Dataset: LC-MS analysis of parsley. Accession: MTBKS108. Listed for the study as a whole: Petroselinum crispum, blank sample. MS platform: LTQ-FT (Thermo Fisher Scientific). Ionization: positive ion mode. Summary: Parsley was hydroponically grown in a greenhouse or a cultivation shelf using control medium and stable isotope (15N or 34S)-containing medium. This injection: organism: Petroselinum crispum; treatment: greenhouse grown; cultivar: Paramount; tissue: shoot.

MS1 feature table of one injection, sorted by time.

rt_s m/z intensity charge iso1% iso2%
1237 607.207 1.3e5 1 25 -
1237 646.175 1.1e5 - - -
1237 624.234 9.2e4 1 20 -
1237 386.148 8.4e4 - - -
1237 356.118 5.8e4 - - -
1237 448.184 5.1e4 - - -
1237 263.087 4.7e4 - - -
1237 348.070 4.6e4 - - -
1237 638.213 4.6e4 1 31 -
1237 183.086 3.7e4 - - -
1237 621.186 3.3e4 - - -
1237 581.580 3.3e4 - - -
1237 254.123 3.2e4 - - -
1237 299.133 3.1e4 - - -
1237 526.193 2.8e4 - - -
1237 286.149 2.7e4 - - -
1239 448.202 2.6e4 - - -
1244 581.571 2.7e4 - - -
1246 386.108 1.3e5 1 15 -
1246 222.061 7.0e4 1 6 -
1250 183.086 3.7e4 1 14 -
1250 437.972 3.6e4 - - -
1254 210.061 8.6e4 1 4 -
1254 374.108 6.2e4 1 15 -
1262 210.061 5.3e4 - - -
1264 314.144 3.9e4 1 10 -
1264 478.191 3.6e4 1 23 -
1304 332.134 6.4e4 1 17 -
1356 183.086 2.8e4 - - -
1373 183.086 3.4e4 - - -
1388 226.128 3.2e4 - - -
1396 183.086 3.2e4 - - -
1402 307.083 9.0e4 2 24 -
1402 613.158 4.5e4 1 20 10
1412 307.079 3.4e4 - - -
1450 307.083 3.8e4 2 22 -
1452 183.086 2.9e4 - - -
1467 254.087 2.9e4 - - -
1481 368.155 1.1e5 1 14 -
1481 526.180 2.9e4 - - -
